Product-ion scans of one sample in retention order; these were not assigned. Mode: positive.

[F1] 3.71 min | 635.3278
large [50-100%]: 635.327
medium [10-50%]: 523.198 545.325 545.382 579.266
small [0-10%]: 163.111 219.174 327.200 467.139 512.412

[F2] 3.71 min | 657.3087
large [50-100%]: 635.326 657.309
medium [10-50%]: 523.202 545.383 579.263
small [0-10%]: 219.174 467.140 512.419 545.331 635.441

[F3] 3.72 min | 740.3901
large [50-100%]: 635.326 657.308
medium [10-50%]: 545.380 579.263 740.400
small [0-10%]: 88.113 467.136 523.199 545.321 657.432

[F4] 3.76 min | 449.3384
large [50-100%]: 59.062 413.267
medium [10-50%]: 449.337
small [0-10%]: 301.141 391.287 436.346

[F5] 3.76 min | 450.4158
large [50-100%]: 59.062 413.265
small [0-10%]: 60.066 60.082 301.142 347.316 391.284 433.396 436.358

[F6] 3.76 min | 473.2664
large [50-100%]: 413.266
medium [10-50%]: 449.341 450.344
small [0-10%]: 59.063 301.140 347.313 391.279 391.298 396.397 414.275

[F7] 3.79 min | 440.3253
large [50-100%]: 395.387
medium [10-50%]: 380.272 395.259 405.371 412.292
small [0-10%]: 175.131 302.144 343.268 412.411 423.387

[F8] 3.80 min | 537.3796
large [50-100%]: 395.391 440.306 537.387
medium [10-50%]: 129.053 385.281 385.297 395.267 403.308 405.376 412.284

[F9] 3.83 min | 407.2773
large [50-100%]: 149.023 336.328 407.278
medium [10-50%]: 319.301 336.129 336.209
small [0-10%]: 205.091 279.157 301.288 336.245

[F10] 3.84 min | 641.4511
large [50-100%]: 407.278 464.375 641.457
medium [10-50%]: 59.063 336.129 336.328 464.321
small [0-10%]: 171.138 407.345 464.257

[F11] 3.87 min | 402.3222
large [50-100%]: 402.322
medium [10-50%]: 149.024 311.296 313.225 313.332 351.259 351.288 352.288 385.300
small [0-10%]: 313.139

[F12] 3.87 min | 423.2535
large [50-100%]: 402.321
medium [10-50%]: 311.299 313.167 313.334 351.283 352.287 385.294 385.321
small [0-10%]: 351.301 352.225

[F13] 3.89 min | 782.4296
large [50-100%]: 563.369 782.433
medium [10-50%]: 301.141 302.145 478.387 580.408
small [0-10%]: 402.319 429.300 580.297 580.538

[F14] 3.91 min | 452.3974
large [50-100%]: 383.331 421.331
medium [10-50%]: 239.145 301.143 383.266 399.265 399.315
small [0-10%]: 299.164 381.338 435.390

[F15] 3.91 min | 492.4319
large [50-100%]: 102.126 383.330
medium [10-50%]: 301.140 399.245 399.306 399.329 421.333 435.370
small [0-10%]: 452.353 452.399

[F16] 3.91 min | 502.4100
large [50-100%]: 383.332 421.324
medium [10-50%]: 301.143 363.166 399.305 419.232 435.362 452.377 475.297 492.401

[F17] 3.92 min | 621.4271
large [50-100%]: 383.332 421.331 467.378 492.414 502.401 621.424
medium [10-50%]: 59.062 301.145 475.286 502.357

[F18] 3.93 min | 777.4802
large [50-100%]: 371.101 621.424
medium [10-50%]: 219.173 223.063 355.070 383.331 421.331 445.127 628.183 628.478

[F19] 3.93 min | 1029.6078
large [50-100%]: 1029.611
medium [10-50%]: 219.174 371.106 621.423 682.292 777.498 788.340 844.397 900.460
small [0-10%]: 621.394

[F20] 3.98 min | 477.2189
large [50-100%]: 312.327
medium [10-50%]: 183.040 229.002 353.343 370.307 370.336 370.371 435.170 477.223
small [0-10%]: 370.220

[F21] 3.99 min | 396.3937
large [50-100%]: 338.343
medium [10-50%]: 59.062 303.309 321.309
small [0-10%]: 324.319 338.215 369.122 369.307 369.348 396.394

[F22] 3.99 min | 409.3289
large [50-100%]: 149.022 338.343 409.329
medium [10-50%]: 150.027 167.034 321.316 392.289
small [0-10%]: 168.037 280.162 396.264

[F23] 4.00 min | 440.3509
large [50-100%]: 430.390
medium [10-50%]: 297.279 303.291
small [0-10%]: 174.149 338.343 409.329 413.363 423.320 430.242 440.352

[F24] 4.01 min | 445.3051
large [50-100%]: 430.390
medium [10-50%]: 297.281 303.290 440.351 445.304
small [0-10%]: 405.376 409.332 423.313 440.288 440.309

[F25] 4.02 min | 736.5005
large [50-100%]: 219.174 695.477
medium [10-50%]: 430.392 445.304 580.548 678.448 736.504
small [0-10%]: 59.063 242.116 622.391

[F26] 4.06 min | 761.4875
large [50-100%]: 219.174 761.485
medium [10-50%]: 744.456
small [0-10%]: 179.106 688.391

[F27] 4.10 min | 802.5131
large [50-100%]: 782.416 802.513
medium [10-50%]: 766.443
small [0-10%]: 59.063

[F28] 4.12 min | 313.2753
large [50-100%]: 149.023
medium [10-50%]: 91.055 205.087
small [0-10%]: 121.028

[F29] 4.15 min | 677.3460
large [50-100%]: 677.350
medium [10-50%]: 475.301 492.405
small [0-10%]: 59.063 307.110 313.330 363.173 391.284 419.235 492.342

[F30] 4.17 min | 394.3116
large [50-100%]: 371.316
medium [10-50%]: 147.064 241.180 259.189
small [0-10%]: 129.054 149.023 150.026 151.026 195.124 388.341

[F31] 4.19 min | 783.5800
large [50-100%]: 219.174 745.490
medium [10-50%]: 393.297 728.466
small [0-10%]: 163.111 413.268 672.404 783.578

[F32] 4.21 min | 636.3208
large [50-100%]: 619.295
medium [10-50%]: 589.285 636.323
small [0-10%]: 563.233

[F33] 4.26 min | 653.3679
large [50-100%]: 350.343
medium [10-50%]: 447.168
small [0-10%]: 59.062 245.097 333.302 353.192 383.196 391.103

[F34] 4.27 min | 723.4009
large [50-100%]: 653.344 723.403
medium [10-50%]: 350.343 447.172
small [0-10%]: 59.063 219.172 353.189 653.508

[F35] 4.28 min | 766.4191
large [50-100%]: 766.420
medium [10-50%]: 653.349 723.402
small [0-10%]: 350.340 447.173 651.539 653.504 723.525 723.562

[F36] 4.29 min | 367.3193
large [50-100%]: 326.339
medium [10-50%]: 88.112 89.116 149.022 205.086 367.323
small [0-10%]: 279.163 284.298 309.229 326.262

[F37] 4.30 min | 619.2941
large [50-100%]: 326.343
medium [10-50%]: 149.024 367.251 367.309 400.296 400.379 400.399 405.299 405.326 619.301

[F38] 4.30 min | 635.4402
large [50-100%]: 326.343 635.439
medium [10-50%]: 59.063 149.023 367.316 400.379 405.298 405.325 619.292 619.461

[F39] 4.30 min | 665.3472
large [50-100%]: 184.074 635.443 647.519
medium [10-50%]: 119.084 133.064 326.342 367.281 400.265 400.384 665.347

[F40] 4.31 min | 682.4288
large [50-100%]: 635.432
medium [10-50%]: 119.086 184.075 326.341 619.296 647.504 647.529 665.351 677.324 677.502

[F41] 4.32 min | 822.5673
large [50-100%]: 579.536 694.517
medium [10-50%]: 184.073 635.439 647.506 804.561 822.567
small [0-10%]: 326.346 665.343 677.514

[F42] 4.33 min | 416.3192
large [50-100%]: 135.080
medium [10-50%]: 119.084 191.143 193.122 247.207 287.164 343.227 399.345
small [0-10%]: 249.180 255.194

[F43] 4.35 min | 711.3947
large [50-100%]: 594.462 711.389
medium [10-50%]: 577.388 594.407
small [0-10%]: 59.063 343.226 416.276 416.313 443.315 594.362

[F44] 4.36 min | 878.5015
large [50-100%]: 693.487 878.497
medium [10-50%]: 711.392
small [0-10%]: 577.388 594.392 594.464 711.499

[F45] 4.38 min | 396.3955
large [50-100%]: 59.062 312.327
medium [10-50%]: 381.296 396.390
small [0-10%]: 118.123 381.184 381.207

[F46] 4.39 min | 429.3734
large [50-100%]: 312.326
medium [10-50%]: 381.293 396.260 396.392 429.369
small [0-10%]: 59.061 361.353 379.237 379.357 411.376

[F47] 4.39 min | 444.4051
large [50-100%]: 312.327 429.239 444.399
medium [10-50%]: 311.293 381.302 396.389 429.308 429.372
small [0-10%]: 59.064 174.149

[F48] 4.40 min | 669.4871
large [50-100%]: 429.235 444.403 669.491
medium [10-50%]: 59.062 311.293 312.325 381.302 396.393 427.378 429.372

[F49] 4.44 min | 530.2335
large [50-100%]: 350.343 530.235
medium [10-50%]: 149.022 419.317
small [0-10%]: 293.181 419.184 419.270 419.367 489.247 495.398

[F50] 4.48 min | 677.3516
large [50-100%]: 338.342 675.677
medium [10-50%]: 321.317 677.342
small [0-10%]: 303.304 339.345 340.347 619.293 675.322 675.468

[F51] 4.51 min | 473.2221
large [50-100%]: 417.160
medium [10-50%]: 147.020 338.342 360.323 473.222
small [0-10%]: 147.117 165.030 229.002 305.031 361.096

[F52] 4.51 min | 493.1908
large [50-100%]: 417.159 493.191
medium [10-50%]: 223.050 338.344 473.222
small [0-10%]: 147.020 165.031 305.032 360.327 361.098

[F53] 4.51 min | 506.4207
large [50-100%]: 417.159 493.188
medium [10-50%]: 223.051 241.064 473.223
small [0-10%]: 88.112 287.023 338.342 360.324 361.098

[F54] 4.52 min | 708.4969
large [50-100%]: 679.364 708.490
medium [10-50%]: 88.113 621.309
small [0-10%]: 184.072 638.336 690.488

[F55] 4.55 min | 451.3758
large [50-100%]: 417.159 451.377
medium [10-50%]: 393.373 411.384 429.242
small [0-10%]: 229.002 305.035 335.181 361.096 429.383

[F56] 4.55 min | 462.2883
large [50-100%]: 451.376
medium [10-50%]: 411.383 417.159 427.251
small [0-10%]: 229.001 335.178 361.099 393.371 429.249 429.325

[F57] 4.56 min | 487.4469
large [50-100%]: 427.251 451.372
medium [10-50%]: 411.383 417.159
small [0-10%]: 59.062 229.004 265.072 297.068 393.381 487.443

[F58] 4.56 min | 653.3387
large [50-100%]: 605.316 643.290
medium [10-50%]: 427.252 451.376 626.414 643.449 653.339
small [0-10%]: 399.155 417.161 643.527

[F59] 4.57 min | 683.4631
large [50-100%]: 605.312 643.289 683.466
medium [10-50%]: 59.062 626.410 653.339
small [0-10%]: 417.160 427.256 451.381 643.443

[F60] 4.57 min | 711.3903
large [50-100%]: 683.462
medium [10-50%]: 605.321 626.408 643.293 653.336
small [0-10%]: 399.148 417.155 427.251 451.375 643.445

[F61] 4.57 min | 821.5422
large [50-100%]: 683.459
medium [10-50%]: 605.317 626.418 643.292 711.393 786.510 821.535
small [0-10%]: 350.172 653.334 653.365

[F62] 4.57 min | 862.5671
large [50-100%]: 683.455
medium [10-50%]: 350.170 605.310 626.415 643.297 786.509 821.485 821.528 821.571 862.574

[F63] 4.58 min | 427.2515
large [50-100%]: 383.331 427.249
medium [10-50%]: 301.145
small [0-10%]: 88.110 214.984 228.996 281.072 309.316 383.267 383.366

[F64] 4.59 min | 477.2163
large [50-100%]: 417.160
medium [10-50%]: 279.115 335.178 361.098
small [0-10%]: 215.142 223.052 271.205 305.034 467.246 477.211

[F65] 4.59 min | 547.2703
large [50-100%]: 417.160
medium [10-50%]: 223.050 271.205 279.114 305.037 335.176 361.098
small [0-10%]: 215.143 241.061 243.177

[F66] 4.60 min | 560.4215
large [50-100%]: 417.157
medium [10-50%]: 271.204 279.113 335.179 361.097 560.427
small [0-10%]: 88.113 223.050 305.033 547.273

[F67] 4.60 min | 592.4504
large [50-100%]: 417.162 592.448
medium [10-50%]: 305.034 335.174 361.100 560.423
small [0-10%]: 223.051 271.207 279.117 477.211

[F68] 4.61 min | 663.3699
large [50-100%]: 659.264
medium [10-50%]: 453.119 509.187 621.312 625.324 625.408
small [0-10%]: 433.156 565.252 642.421 663.371

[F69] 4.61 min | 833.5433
large [50-100%]: 659.265
medium [10-50%]: 453.123 509.184 621.314 625.322 625.413 833.545
small [0-10%]: 565.256 642.439 663.375

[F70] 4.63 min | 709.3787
large [50-100%]: 695.505
medium [10-50%]: 88.114
small [0-10%]: 89.116 580.540 621.313 691.367 695.387

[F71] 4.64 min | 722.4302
large [50-100%]: 621.311 709.419 722.425
medium [10-50%]: 102.129 695.505
small [0-10%]: 509.184 565.246

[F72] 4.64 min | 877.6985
large [50-100%]: 621.310 722.423 750.504
medium [10-50%]: 184.073 709.420
small [0-10%]: 433.159 509.183 565.230 565.259 695.499

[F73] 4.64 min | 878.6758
large [50-100%]: 621.309 722.424 750.506
medium [10-50%]: 184.074 693.498 709.413
small [0-10%]: 453.131 509.184 565.249 693.472

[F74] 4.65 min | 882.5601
large [50-100%]: 696.507 697.509
medium [10-50%]: 695.504
small [0-10%]: 385.274 386.277 387.280 399.272 621.314 695.287 879.707

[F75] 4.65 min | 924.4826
large [50-100%]: 697.512
medium [10-50%]: 503.184 695.505 696.509 918.465
small [0-10%]: 621.317 622.310 623.315 831.438 882.524

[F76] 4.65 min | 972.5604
large [50-100%]: 697.512
medium [10-50%]: 503.186 695.504 696.510 918.465 924.482
small [0-10%]: 623.312 831.433 837.448 882.513

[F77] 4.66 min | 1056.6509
large [50-100%]: 621.308 638.333 697.511
medium [10-50%]: 503.183 695.503 696.510 918.466 924.477
small [0-10%]: 565.248 623.315

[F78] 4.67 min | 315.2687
large [50-100%]: 119.085 157.099 315.266
medium [10-50%]: 141.068 142.080 145.100 171.115 175.120
small [0-10%]: 133.079 297.254

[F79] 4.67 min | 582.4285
large [50-100%]: 509.187 565.248
medium [10-50%]: 223.052 279.113 453.122
small [0-10%]: 271.208 335.178 397.059 413.325 431.337

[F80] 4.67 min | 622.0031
large [50-100%]: 509.186 510.189 566.252
medium [10-50%]: 223.052 279.115 335.178 336.181 453.123 454.127 565.250

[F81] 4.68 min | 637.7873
large [50-100%]: 509.185 565.247 621.310
medium [10-50%]: 223.052 271.206 279.115 335.178 453.123
small [0-10%]: 397.061 622.330

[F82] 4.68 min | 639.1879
large [50-100%]: 566.250 622.313
medium [10-50%]: 335.177 336.181 453.122 454.126 509.185 510.188 565.248 621.310

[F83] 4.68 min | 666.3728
large [50-100%]: 510.190 622.315
medium [10-50%]: 223.052 279.115 280.118 453.123 454.127 509.187 566.252 666.368

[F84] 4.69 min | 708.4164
large [50-100%]: 708.414
medium [10-50%]: 88.113 679.366
small [0-10%]: 621.313 706.156

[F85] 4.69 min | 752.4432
large [50-100%]: 708.416
medium [10-50%]: 132.138 752.439
small [0-10%]: 679.373

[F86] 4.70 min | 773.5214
large [50-100%]: 708.416
medium [10-50%]: 132.138 752.439
small [0-10%]: 153.139 219.173 679.354 773.515

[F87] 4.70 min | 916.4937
large [50-100%]: 621.308 708.414
medium [10-50%]: 638.335 752.437
small [0-10%]: 219.175 509.185 565.241 679.360 749.403 773.518

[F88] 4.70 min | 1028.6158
large [50-100%]: 621.310
medium [10-50%]: 638.338 708.415
small [0-10%]: 509.184 565.244 752.443 916.506 1028.617

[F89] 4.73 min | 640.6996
large [50-100%]: 623.317
medium [10-50%]: 511.192 567.255
small [0-10%]: 223.051 454.127 455.128 509.183 510.189 566.251 622.311

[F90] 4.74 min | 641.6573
large [50-100%]: 624.321
medium [10-50%]: 511.191 512.195 567.255 568.257 623.318
small [0-10%]: 454.128 455.129 456.131 510.189

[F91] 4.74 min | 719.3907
large [50-100%]: 624.321
medium [10-50%]: 511.191 512.195 568.259 641.347
small [0-10%]: 455.133 456.131 567.251 623.320 719.393

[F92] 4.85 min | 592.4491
large [50-100%]: 592.452
medium [10-50%]: 149.023 419.315
small [0-10%]: 167.032 275.163 293.172 419.382

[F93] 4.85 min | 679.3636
large [50-100%]: 679.365
medium [10-50%]: 59.063 592.454
small [0-10%]: 419.316 677.201

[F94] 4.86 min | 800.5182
large [50-100%]: 679.365 709.421
medium [10-50%]: 800.518
small [0-10%]: 184.073 579.535 592.455 694.400

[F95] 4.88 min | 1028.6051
large [50-100%]: 904.516
medium [10-50%]: 391.285 621.313 638.339 697.516 719.503 1028.612
small [0-10%]: 207.998 817.481 882.532

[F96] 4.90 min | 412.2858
large [50-100%]: 149.023 150.027 151.029 393.293
medium [10-50%]: 59.062 167.035 168.038 169.037 281.166 395.265

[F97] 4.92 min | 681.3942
large [50-100%]: 621.312
medium [10-50%]: 509.188 522.416 565.250
small [0-10%]: 59.062 252.123 335.179 393.297 539.442 622.320

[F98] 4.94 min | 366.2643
large [50-100%]: 88.113 301.143
medium [10-50%]: 149.023
small [0-10%]: 366.264

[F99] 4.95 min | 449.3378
large [50-100%]: 59.063 413.267
medium [10-50%]: 149.023 391.285 449.339
small [0-10%]: 167.034 279.161 301.143

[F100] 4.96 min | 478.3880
large [50-100%]: 458.423
medium [10-50%]: 88.113 174.149 325.310
small [0-10%]: 156.138 413.267 449.337 478.390

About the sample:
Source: Mus musculus
This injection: material: retinal tissue; genotype: Abca1/Abcg1 double knockout, cone specific; time: 1 year old
Study: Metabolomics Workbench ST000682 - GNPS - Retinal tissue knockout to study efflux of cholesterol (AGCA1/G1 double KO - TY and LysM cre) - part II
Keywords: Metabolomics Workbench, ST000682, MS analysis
